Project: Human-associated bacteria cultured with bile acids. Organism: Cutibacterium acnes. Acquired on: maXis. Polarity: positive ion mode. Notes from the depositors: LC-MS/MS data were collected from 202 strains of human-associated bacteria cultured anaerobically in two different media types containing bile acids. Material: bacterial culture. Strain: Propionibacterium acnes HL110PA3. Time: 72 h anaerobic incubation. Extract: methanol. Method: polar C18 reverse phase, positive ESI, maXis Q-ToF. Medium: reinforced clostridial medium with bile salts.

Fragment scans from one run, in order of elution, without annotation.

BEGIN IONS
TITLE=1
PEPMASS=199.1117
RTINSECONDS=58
86.096 12
93.044 7
110.070 100
111.074 6
153.101 7
156.074 3
166.059 7
178.133 4
181.102 5
190.129 3
END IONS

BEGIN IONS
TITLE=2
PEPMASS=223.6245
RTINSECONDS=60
84.079 62
87.101 6
101.106 9
110.069 11
116.070 7
117.037 5
127.085 14
129.101 100
130.101 10
178.073 8
END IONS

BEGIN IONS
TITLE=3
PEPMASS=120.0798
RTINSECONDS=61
77.037 33
78.042 7
91.053 33
92.057 4
95.048 12
103.053 100
104.057 14
105.043 14
118.063 12
120.079 21
END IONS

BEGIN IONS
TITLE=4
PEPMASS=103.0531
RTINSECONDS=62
75.021 4
77.038 100
78.042 13
95.047 22
103.053 34
END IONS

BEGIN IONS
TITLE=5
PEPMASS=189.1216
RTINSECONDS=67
83.040 5
84.079 15
86.095 100
102.092 6
103.053 7
112.091 6
118.941 5
120.081 19
120.964 5
136.953 6
END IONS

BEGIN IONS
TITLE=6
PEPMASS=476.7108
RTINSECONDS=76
86.096 74
129.101 43
143.117 69
157.132 100
158.138 38
185.126 35
212.128 32
216.124 75
230.138 35
388.679 34
END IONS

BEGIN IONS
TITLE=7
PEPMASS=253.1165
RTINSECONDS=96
84.042 38
84.079 13
85.082 8
86.095 15
110.070 37
120.080 100
129.101 17
160.070 9
166.084 18
227.111 10
END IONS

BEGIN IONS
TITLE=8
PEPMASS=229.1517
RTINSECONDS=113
84.043 19
84.079 7
86.096 100
100.932 10
116.069 77
125.077 5
130.085 6
141.105 6
143.076 5
183.112 6
END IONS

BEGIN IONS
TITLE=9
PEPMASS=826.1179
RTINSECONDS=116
144.084 2
146.056 2
188.070 38
189.070 4
205.096 13
206.099 4
540.003 3
622.029 100
623.030 20
624.026 2
END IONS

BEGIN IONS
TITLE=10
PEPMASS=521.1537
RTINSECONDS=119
146.025 100
147.027 11
174.021 8
188.070 10
217.061 36
230.136 11
241.081 21
245.060 24
248.148 14
259.091 36
END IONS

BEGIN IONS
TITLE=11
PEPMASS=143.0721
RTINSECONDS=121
84.959 6
91.053 28
92.055 6
103.053 7
115.053 100
116.058 10
117.065 37
118.062 13
128.051 8
143.071 79
END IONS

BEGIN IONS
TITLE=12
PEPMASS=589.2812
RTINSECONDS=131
185.053 16
187.107 100
202.082 72
257.126 17
259.104 12
268.094 26
285.118 93
286.110 18
303.126 70
384.187 21
END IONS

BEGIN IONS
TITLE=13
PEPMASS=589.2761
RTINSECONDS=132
185.055 18
187.107 100
202.082 58
257.127 23
259.104 28
268.094 32
285.119 84
286.104 21
303.130 91
384.189 41
END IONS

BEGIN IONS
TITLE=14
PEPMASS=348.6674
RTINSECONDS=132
84.080 58
86.095 88
110.072 77
116.069 88
129.102 37
136.073 70
157.096 100
205.100 75
322.114 33
340.122 49
END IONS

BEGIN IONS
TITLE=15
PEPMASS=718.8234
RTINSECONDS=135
86.059 18
171.078 21
244.129 42
300.119 27
511.251 25
654.794 100
655.293 58
655.800 32
656.292 15
718.823 52
END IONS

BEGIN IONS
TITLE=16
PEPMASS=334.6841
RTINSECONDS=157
86.095 42
125.070 18
141.101 20
156.101 35
167.080 30
184.107 23
195.076 16
201.123 100
212.102 56
229.154 55
END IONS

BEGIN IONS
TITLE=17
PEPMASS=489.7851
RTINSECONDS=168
86.096 27
120.080 14
173.128 49
226.118 36
229.155 100
230.158 14
326.208 68
340.160 74
425.250 20
453.243 35
END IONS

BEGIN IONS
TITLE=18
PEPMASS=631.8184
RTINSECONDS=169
213.086 8
230.113 100
231.116 13
233.128 13
261.124 14
337.222 21
341.150 9
365.216 12
371.163 11
609.337 8
END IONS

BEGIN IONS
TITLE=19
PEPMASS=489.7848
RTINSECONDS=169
86.095 16
173.128 43
226.119 23
229.153 100
230.159 14
245.128 23
326.207 60
340.161 45
341.164 13
453.243 24
END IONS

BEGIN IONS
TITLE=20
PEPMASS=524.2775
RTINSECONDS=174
120.079 12
171.148 71
172.150 11
199.143 25
376.682 51
377.184 20
425.209 100
425.712 44
426.212 20
508.240 21
END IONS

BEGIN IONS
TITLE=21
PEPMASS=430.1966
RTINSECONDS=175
213.087 11
270.128 10
310.157 38
316.143 16
330.136 19
380.663 100
381.162 57
381.667 11
423.187 9
430.196 41
END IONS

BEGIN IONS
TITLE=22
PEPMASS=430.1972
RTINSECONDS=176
86.095 13
261.125 17
310.162 53
310.661 17
316.144 20
371.662 15
380.664 100
381.165 56
407.191 17
430.197 80
END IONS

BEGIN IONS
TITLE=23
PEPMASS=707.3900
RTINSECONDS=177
86.095 38
129.102 35
155.080 41
183.145 33
186.123 100
214.119 57
284.123 36
326.209 31
600.832 46
601.338 39
END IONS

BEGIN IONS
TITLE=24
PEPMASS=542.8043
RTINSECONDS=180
86.094 39
120.081 30
169.132 33
197.127 32
201.124 32
212.102 42
263.135 100
296.195 33
360.187 75
471.195 25
END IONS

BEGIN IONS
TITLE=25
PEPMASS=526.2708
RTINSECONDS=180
127.085 15
155.080 15
217.135 23
229.154 100
245.128 19
313.152 15
341.152 16
343.166 15
383.230 13
399.203 18
END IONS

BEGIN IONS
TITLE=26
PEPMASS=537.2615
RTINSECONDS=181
150.092 32
182.118 41
216.122 77
229.157 59
262.111 47
278.147 34
313.153 100
361.175 53
495.238 96
495.739 74
END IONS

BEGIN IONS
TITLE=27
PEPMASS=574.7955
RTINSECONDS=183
116.070 100
129.099 21
183.144 42
187.107 39
201.124 23
213.096 22
229.151 21
353.150 25
366.206 21
399.203 37
END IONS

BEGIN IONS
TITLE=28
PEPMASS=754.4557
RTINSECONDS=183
86.095 14
129.099 18
169.131 14
197.130 18
215.136 20
263.142 23
296.198 44
344.179 14
360.194 100
361.193 22
END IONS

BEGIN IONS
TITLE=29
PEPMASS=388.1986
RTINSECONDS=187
86.095 29
120.080 38
171.149 100
172.149 30
297.145 36
320.155 31
345.667 30
361.663 40
368.669 90
385.166 32
END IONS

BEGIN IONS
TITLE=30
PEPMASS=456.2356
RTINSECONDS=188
120.079 13
136.075 100
137.079 7
229.154 20
235.144 36
236.145 6
245.182 7
292.128 8
325.668 8
405.207 18
END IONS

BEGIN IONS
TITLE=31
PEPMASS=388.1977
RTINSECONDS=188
171.148 100
172.149 49
177.101 67
199.141 47
297.140 61
342.172 43
346.671 85
368.673 69
369.176 60
384.671 55
END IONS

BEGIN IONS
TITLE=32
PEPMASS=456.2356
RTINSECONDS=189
136.075 100
137.077 11
217.135 8
219.149 7
235.142 22
236.149 6
292.130 7
383.231 8
405.217 5
439.197 10
END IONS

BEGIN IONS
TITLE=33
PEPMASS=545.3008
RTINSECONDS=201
116.069 27
120.078 26
136.076 28
173.127 100
201.123 44
229.155 95
337.233 30
383.219 44
399.205 44
453.213 36
END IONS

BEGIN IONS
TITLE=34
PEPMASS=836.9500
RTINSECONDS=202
120.079 28
230.112 100
331.162 51
344.184 56
345.183 22
360.185 35
395.259 27
626.353 22
725.414 34
836.951 34
END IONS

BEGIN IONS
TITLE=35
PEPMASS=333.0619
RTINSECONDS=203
86.100 13
130.064 71
140.017 13
146.083 15
169.062 13
173.010 12
179.018 11
201.159 11
292.069 11
333.061 100
END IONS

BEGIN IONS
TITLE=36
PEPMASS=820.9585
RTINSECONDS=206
86.095 20
120.079 42
130.052 22
360.189 69
397.241 19
655.195 19
707.386 47
707.889 100
708.395 43
708.883 23
END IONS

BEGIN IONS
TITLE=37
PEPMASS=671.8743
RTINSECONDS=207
84.043 41
136.072 29
169.130 56
197.128 100
244.132 34
296.194 61
297.202 33
341.180 26
395.270 30
474.741 34
END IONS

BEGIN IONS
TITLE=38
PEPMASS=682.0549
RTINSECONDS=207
86.095 56
209.097 17
260.134 18
263.140 26
264.142 17
340.162 32
360.196 100
361.197 37
433.016 18
638.348 25
END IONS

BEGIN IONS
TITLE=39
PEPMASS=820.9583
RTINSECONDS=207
120.079 19
173.128 26
244.129 20
286.145 23
360.190 100
361.201 23
454.235 22
707.388 80
707.891 75
708.395 26
END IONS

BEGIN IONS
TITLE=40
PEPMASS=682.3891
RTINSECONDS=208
120.078 18
263.140 31
340.162 17
344.187 15
360.191 100
361.191 15
453.246 19
496.317 14
653.357 21
679.862 13
END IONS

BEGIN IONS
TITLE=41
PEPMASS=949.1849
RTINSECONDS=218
201.092 16
216.918 16
344.180 100
345.197 21
364.154 21
383.154 16
477.751 17
583.331 78
889.439 19
945.398 15
END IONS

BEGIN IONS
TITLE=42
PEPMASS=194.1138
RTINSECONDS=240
97.938 10
107.048 81
108.056 11
130.999 10
134.852 11
134.923 9
135.043 100
148.069 10
154.069 10
176.080 11
END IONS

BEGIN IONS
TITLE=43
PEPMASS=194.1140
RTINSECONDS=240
92.052 8
107.049 50
134.095 6
135.043 100
136.048 10
138.057 14
154.006 7
159.980 10
177.017 6
194.116 13
END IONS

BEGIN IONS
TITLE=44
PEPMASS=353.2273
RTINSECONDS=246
84.079 12
84.958 8
101.951 8
110.074 10
126.971 8
137.077 9
168.005 9
194.949 9
233.189 100
234.040 8
END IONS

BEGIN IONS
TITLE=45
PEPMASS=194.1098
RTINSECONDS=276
79.016 10
84.959 6
98.967 10
105.043 7
107.048 82
108.052 13
125.097 10
135.044 100
179.046 8
182.908 8
END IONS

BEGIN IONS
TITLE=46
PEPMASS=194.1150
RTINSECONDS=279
107.049 94
118.920 6
133.119 7
135.044 100
136.048 12
151.085 6
155.982 6
163.125 7
169.097 7
194.114 16
END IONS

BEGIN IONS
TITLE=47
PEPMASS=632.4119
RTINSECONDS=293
337.253 5
355.263 100
356.267 28
373.275 23
374.276 5
431.275 13
447.243 18
465.252 28
466.256 9
483.264 8
END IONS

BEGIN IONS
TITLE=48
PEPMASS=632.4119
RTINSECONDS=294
245.153 4
355.262 100
356.265 24
373.274 22
374.276 6
431.277 10
447.240 11
465.254 23
466.258 8
483.264 4
END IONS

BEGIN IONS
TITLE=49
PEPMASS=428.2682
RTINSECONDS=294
199.146 3
213.161 4
245.152 4
259.167 3
319.243 4
337.252 5
355.263 100
356.266 32
357.269 4
373.272 6
END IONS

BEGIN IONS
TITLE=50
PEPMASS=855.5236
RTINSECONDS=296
355.256 6
431.278 7
447.245 37
448.247 7
449.248 6
453.260 9
465.251 36
466.258 17
483.261 14
855.527 100
END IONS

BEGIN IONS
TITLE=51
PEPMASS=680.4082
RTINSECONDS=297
355.266 100
356.265 63
373.272 70
374.277 31
419.274 21
428.275 27
465.257 36
606.356 30
633.863 20
651.882 25
END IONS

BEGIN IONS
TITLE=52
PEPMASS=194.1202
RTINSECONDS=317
85.946 8
107.049 77
108.040 8
111.056 11
116.960 7
135.043 100
138.068 6
141.137 8
151.068 6
164.066 6
END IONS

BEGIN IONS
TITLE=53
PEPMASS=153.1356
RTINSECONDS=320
77.038 5
83.067 12
84.959 13
85.036 10
96.081 11
98.099 12
116.934 14
123.088 10
146.000 7
153.138 100
END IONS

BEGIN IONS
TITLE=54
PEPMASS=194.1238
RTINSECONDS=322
97.988 8
107.047 65
117.932 7
135.043 100
143.987 9
148.901 10
150.115 7
154.078 13
169.127 7
194.125 15
END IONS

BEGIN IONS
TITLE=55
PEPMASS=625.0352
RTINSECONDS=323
289.942 3
413.973 2
455.988 3
475.992 3
477.990 6
540.004 11
541.004 2
558.015 3
622.028 100
623.030 16
END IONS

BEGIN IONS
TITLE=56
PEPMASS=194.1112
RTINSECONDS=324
80.949 9
107.048 55
108.050 6
115.979 6
118.039 8
134.922 8
135.042 100
136.046 24
169.133 7
178.888 7
END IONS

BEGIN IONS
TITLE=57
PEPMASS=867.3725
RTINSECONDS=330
103.052 4
120.084 3
129.053 3
392.886 3
437.170 3
453.166 100
454.172 28
455.169 13
456.168 5
642.865 3
END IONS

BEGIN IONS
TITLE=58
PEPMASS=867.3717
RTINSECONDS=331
158.961 3
340.908 2
364.159 2
453.168 100
454.172 35
455.168 11
456.115 2
456.163 4
784.188 3
END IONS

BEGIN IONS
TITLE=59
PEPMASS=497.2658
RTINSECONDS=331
83.058 55
124.987 23
143.001 14
152.981 12
162.989 14
228.067 11
271.084 11
437.191 100
438.194 16
453.158 17
END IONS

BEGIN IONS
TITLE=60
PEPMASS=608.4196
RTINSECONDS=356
215.178 4
339.268 5
357.278 100
358.283 31
359.284 4
403.270 5
431.247 12
449.257 26
450.260 7
467.267 13
END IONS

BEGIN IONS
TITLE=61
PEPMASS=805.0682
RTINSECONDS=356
357.279 4
415.282 100
416.285 22
417.288 3
433.292 17
434.297 4
608.420 4
608.922 3
END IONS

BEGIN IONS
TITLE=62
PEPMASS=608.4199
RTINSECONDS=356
321.260 4
357.278 100
358.282 22
412.273 6
431.244 11
432.247 4
449.256 18
450.262 5
467.270 10
468.276 4
END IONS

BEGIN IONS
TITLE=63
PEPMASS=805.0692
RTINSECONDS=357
357.278 4
415.281 100
416.286 22
417.288 2
433.292 17
434.295 4
608.420 3
608.922 2
END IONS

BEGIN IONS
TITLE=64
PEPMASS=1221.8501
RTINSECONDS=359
437.263 58
438.266 14
823.539 8
824.546 18
825.543 13
826.548 5
827.554 5
829.557 100
830.560 45
831.560 13
END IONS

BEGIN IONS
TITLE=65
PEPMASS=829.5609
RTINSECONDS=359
357.281 7
415.281 17
437.192 45
437.263 100
438.191 13
438.264 26
455.276 5
635.398 4
757.515 6
829.554 12
END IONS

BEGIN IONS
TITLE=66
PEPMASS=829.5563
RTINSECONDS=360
358.280 5
433.307 3
437.193 18
437.264 100
438.189 7
438.273 28
439.267 8
455.270 7
627.407 4
825.524 4
END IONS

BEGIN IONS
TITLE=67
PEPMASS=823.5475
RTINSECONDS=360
415.278 13
431.245 50
432.256 23
437.204 10
437.271 50
449.258 59
450.261 27
467.268 30
611.223 10
823.543 100
END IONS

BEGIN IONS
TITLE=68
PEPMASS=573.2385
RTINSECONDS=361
156.076 15
357.267 14
415.278 20
437.264 100
438.263 36
439.269 23
449.251 22
471.255 14
503.221 14
505.263 18
END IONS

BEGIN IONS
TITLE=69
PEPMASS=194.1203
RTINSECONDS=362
93.068 10
105.001 5
107.050 39
108.067 4
135.043 100
140.951 7
150.051 7
152.005 8
177.086 6
END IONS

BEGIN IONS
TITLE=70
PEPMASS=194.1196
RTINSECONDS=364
103.954 4
105.043 5
107.049 37
135.042 100
136.047 11
154.073 3
163.085 3
178.921 5
179.092 5
END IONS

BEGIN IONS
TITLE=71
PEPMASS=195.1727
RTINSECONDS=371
77.036 11
107.049 45
135.044 100
136.042 7
139.105 7
153.066 5
153.109 10
END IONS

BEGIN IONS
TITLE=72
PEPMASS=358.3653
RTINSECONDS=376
79.053 14
81.002 15
119.085 23
147.116 25
149.128 16
215.183 17
248.173 13
340.362 15
341.361 18
358.367 100
END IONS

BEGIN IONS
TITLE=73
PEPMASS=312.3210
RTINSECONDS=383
109.097 8
123.042 10
133.064 8
171.091 13
184.206 9
190.109 9
220.882 5
252.085 10
312.320 100
END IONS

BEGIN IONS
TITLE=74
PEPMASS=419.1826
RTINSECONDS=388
90.978 17
128.956 13
146.980 14
172.035 17
183.997 12
199.139 12
218.921 14
321.145 15
322.149 13
419.183 100
END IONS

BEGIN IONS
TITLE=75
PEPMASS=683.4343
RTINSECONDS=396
101.058 10
282.051 12
307.108 12
342.758 9
345.093 12
369.953 9
430.867 10
481.255 12
681.335 10
683.435 100
END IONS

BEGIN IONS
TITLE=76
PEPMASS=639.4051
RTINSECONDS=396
217.043 12
242.929 15
258.891 10
283.270 14
323.083 19
386.090 10
416.884 14
544.095 10
637.401 14
639.411 100
END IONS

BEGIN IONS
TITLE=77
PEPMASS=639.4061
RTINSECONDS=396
90.969 9
200.954 34
229.067 8
283.260 10
336.906 8
369.197 8
391.187 9
420.826 7
437.267 8
639.406 100
END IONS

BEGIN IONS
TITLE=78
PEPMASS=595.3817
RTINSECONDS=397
161.025 8
200.949 13
219.100 8
226.951 8
252.874 18
319.224 8
320.859 13
409.110 16
593.546 8
595.381 100
END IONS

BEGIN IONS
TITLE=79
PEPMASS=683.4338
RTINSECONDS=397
90.975 11
158.959 10
272.977 10
320.861 10
341.029 12
344.221 12
395.283 13
411.135 10
680.946 12
683.432 100
END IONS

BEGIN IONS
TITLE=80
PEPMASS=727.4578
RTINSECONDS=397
90.978 10
253.877 12
283.279 8
320.835 7
320.867 14
352.825 7
447.076 8
472.857 8
496.822 8
727.459 100
END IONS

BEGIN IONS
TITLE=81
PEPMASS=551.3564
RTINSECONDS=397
141.956 7
222.908 7
228.206 9
438.281 7
451.998 10
465.249 12
532.411 8
547.517 10
548.484 10
551.354 100
END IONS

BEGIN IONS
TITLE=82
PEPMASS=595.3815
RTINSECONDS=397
90.976 10
184.888 11
252.872 17
253.113 7
256.958 6
312.323 9
347.784 7
403.206 7
480.860 7
595.380 100
END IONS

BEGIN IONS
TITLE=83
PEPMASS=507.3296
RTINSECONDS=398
82.943 13
124.947 10
171.061 18
185.079 9
211.073 8
244.116 10
254.242 8
255.169 12
365.142 8
507.326 100
END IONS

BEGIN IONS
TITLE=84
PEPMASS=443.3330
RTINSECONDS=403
123.120 8
128.949 6
164.921 8
170.961 11
273.106 7
307.174 7
377.246 9
427.993 12
441.321 7
443.339 100
END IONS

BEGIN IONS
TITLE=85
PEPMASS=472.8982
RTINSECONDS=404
90.975 23
95.083 16
200.951 100
202.957 13
213.046 12
223.153 24
280.097 15
354.185 18
382.402 15
430.166 14
END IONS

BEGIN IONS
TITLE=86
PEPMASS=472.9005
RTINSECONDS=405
90.978 19
157.124 15
158.960 9
200.952 100
213.243 15
226.942 8
240.954 9
306.136 9
427.059 11
470.480 10
END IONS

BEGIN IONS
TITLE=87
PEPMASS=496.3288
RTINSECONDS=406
90.976 48
158.964 74
180.079 13
199.146 11
225.884 14
226.950 78
360.334 12
435.255 13
493.325 13
496.331 100
END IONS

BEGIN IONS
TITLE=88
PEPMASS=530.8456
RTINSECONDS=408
80.946 44
83.059 26
90.976 44
133.064 38
158.962 76
200.949 36
226.948 100
283.269 29
391.707 24
457.321 33
END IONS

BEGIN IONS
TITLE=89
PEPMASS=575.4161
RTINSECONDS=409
158.961 12
184.885 23
200.954 22
322.001 9
371.165 8
433.302 9
437.262 15
441.952 8
511.237 8
575.408 100
END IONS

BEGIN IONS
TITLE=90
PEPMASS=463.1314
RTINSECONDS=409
207.029 18
225.043 88
226.040 16
227.040 13
229.070 16
281.050 64
283.028 20
299.061 100
300.062 41
301.064 18
END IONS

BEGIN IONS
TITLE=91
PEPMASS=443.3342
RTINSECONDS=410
83.064 9
128.951 19
167.988 5
171.004 4
226.954 6
256.265 6
261.131 8
262.868 6
441.244 5
443.331 100
END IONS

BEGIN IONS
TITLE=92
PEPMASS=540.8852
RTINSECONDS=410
90.978 10
184.891 19
200.951 100
224.886 10
226.880 19
256.265 30
282.275 7
311.297 16
357.307 7
368.142 7
END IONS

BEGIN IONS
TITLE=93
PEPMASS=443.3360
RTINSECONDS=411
90.978 11
111.041 5
113.098 6
132.985 4
193.076 8
213.072 5
262.867 5
354.217 6
385.234 4
443.334 100
END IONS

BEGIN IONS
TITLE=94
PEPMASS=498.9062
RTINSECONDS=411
83.061 22
90.976 100
158.961 52
182.892 15
184.889 25
193.081 13
226.950 58
252.877 30
311.293 12
454.257 13
END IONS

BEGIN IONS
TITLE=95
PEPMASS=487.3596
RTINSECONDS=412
80.948 12
128.954 7
158.969 7
231.005 8
283.283 6
284.259 9
285.814 8
403.167 7
485.109 13
487.365 100
END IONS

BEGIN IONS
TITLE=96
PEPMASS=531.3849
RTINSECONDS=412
90.976 33
128.958 12
158.964 19
226.949 14
258.974 14
260.977 8
283.263 33
284.263 16
320.826 9
531.385 100
END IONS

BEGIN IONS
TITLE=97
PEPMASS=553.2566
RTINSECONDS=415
90.975 4
169.090 2
216.918 3
226.955 3
298.344 2
419.182 16
472.385 3
550.631 27
551.632 17
553.254 100
END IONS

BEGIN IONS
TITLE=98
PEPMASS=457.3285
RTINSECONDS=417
83.060 23
119.084 14
184.887 100
214.074 10
228.236 12
252.874 24
256.273 21
318.219 14
421.190 9
455.309 15
END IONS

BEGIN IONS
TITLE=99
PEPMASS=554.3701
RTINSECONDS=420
200.952 34
216.923 32
218.910 17
226.955 17
264.928 13
357.152 20
550.631 17
551.628 84
552.669 13
554.376 100
END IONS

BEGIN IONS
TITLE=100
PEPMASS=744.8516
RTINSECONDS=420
123.042 8
158.966 7
200.953 100
216.919 10
336.926 59
337.922 9
439.163 7
472.897 12
569.147 7
575.450 7
END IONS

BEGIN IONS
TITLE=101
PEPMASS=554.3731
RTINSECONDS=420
200.951 10
215.010 8
216.925 14
226.950 27
352.913 8
437.269 12
550.626 10
551.629 60
552.639 26
554.370 100
END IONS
